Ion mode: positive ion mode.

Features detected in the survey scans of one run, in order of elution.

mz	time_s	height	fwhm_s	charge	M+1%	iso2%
140.995	4	3.0e0	3	-	-	-
158.009	5	9.1e0	5	-	-	-
117.940	5	1.5e1	3	-	-	-
112.955	6	9.1e0	4	-	-	-
155.009	6	5.1e0	4	-	-	-
111.028	6	7.5e0	8	-	-	-
105.963	6	3.0e0	4	-	-	-
186.964	7	2.4e1	5	-	-	-
107.956	8	1.0e1	5	-	-	-
158.004	8	7.5e0	3	-	-	-
114.970	8	1.2e1	6	-	-	-
391.300	9	5.1e0	3	-	-	-
112.961	9	9.7e0	6	-	-	-
116.977	10	3.0e0	6	-	-	-
118.946	10	5.1e0	4	-	-	-
102.091	10	5.1e0	3	-	-	-
159.971	11	1.1e1	5	-	-	-
100.512	12	2.0e0	3	-	-	-
111.972	12	5.1e0	4	-	-	-
129.041	12	3.0e0	5	-	-	-
158.005	14	8.1e0	4	-	-	-
118.943	14	5.1e0	6	-	-	-
106.992	14	3.0e0	4	-	-	-
163.942	15	6.1e0	4	-	-	-
131.967	15	4.1e0	6	-	-	-
142.960	15	8.1e0	4	-	-	-
154.975	15	5.1e0	13	-	-	-
111.969	16	6.1e0	2	-	-	-
142.966	17	1.0e1	5	-	-	-
143.960	18	1.9e1	9	-	-	-
158.001	18	5.5e0	3	-	-	-
100.927	19	4.1e0	3	-	-	-
154.965	19	4.1e0	4	-	-	-
102.019	20	5.1e0	3	-	-	-
115.978	20	3.0e0	4	-	-	-
101.971	21	4.1e0	4	-	-	-
186.959	22	2.3e1	5	-	-	-
139.962	22	9.1e0	6	-	-	-
112.950	22	4.3e0	4	-	-	-
139.024	23	7.0e0	3	-	-	-
131.977	24	2.0e0	4	-	-	-
107.953	25	5.1e0	7	-	-	-
145.929	25	1.3e1	8	-	-	-
106.992	25	5.1e0	3	-	-	-
102.015	26	4.1e0	5	-	-	-
143.964	26	2.2e1	7	-	-	-
281.051	26	5.1e0	3	-	-	-
117.938	29	1.7e1	14	-	-	-
186.961	29	2.4e1	10	-	-	-
145.939	29	2.0e1	3	-	-	-
158.002	29	8.6e0	5	-	-	-
101.963	29	5.9e0	6	-	-	-
139.026	30	6.1e0	7	-	-	-
113.968	31	3.6e1	7	-	-	-
114.968	31	9.1e0	6	-	-	-
156.967	31	7.1e0	5	-	-	-
116.975	32	4.1e0	4	-	-	-
111.025	33	7.1e0	6	-	-	-
106.993	33	5.1e0	5	-	-	-
115.938	34	3.0e0	4	-	-	-
111.028	35	7.6e0	6	-	-	-
112.953	36	1.0e1	4	-	-	-
118.946	36	8.1e0	7	-	-	-
115.974	37	6.1e0	4	-	-	-
143.961	38	1.7e1	5	-	-	-
142.961	38	1.3e1	6	-	-	-
102.014	38	6.5e0	3	-	-	-
112.962	38	6.4e0	4	-	-	-
142.965	39	1.5e1	5	-	-	-
139.967	39	1.1e1	8	-	-	-
897.798	42	1.1e1	4	-	-	-
611.898	42	2.8e1	3	-	-	-
529.885	42	2.3e1	4	-	-	-
615.880	42	1.9e1	3	-	-	-
637.821	42	1.6e1	4	-	-	-
123.042	43	2.8e1	5	-	-	-
133.002	43	2.6e1	5	-	-	-
704.782	43	2.4e1	3	-	-	-
110.266	43	2.1e1	3	-	-	-
116.988	43	2.1e1	4	-	-	-
115.992	43	1.9e1	3	-	-	-
242.006	43	1.7e1	4	-	-	-
152.042	43	2.8e1	4	-	-	-
498.915	43	2.6e1	3	-	-	-
244.020	43	1.4e1	3	-	-	-
898.814	43	1.0e1	2	-	-	-
151.955	44	1.5e1	4	-	-	-
134.001	44	8.1e0	4	-	-	-
1057.544	47	3.5e1	3	-	-	-
1426.378	48	3.8e1	3	-	-	-
118.087	52	3.5e1	3	-	-	-
221.031	52	1.2e1	4	-	-	-
249.037	53	3.0e1	4	-	-	-
114.976	53	8.4e0	3	-	-	-
173.034	54	9.1e0	3	-	-	-
139.043	55	2.7e1	4	-	-	-
526.166	56	2.2e1	3	-	-	-
133.062	56	1.8e1	3	-	-	-
129.024	56	1.6e1	4	-	-	-
115.042	57	3.1e1	5	-	-	-
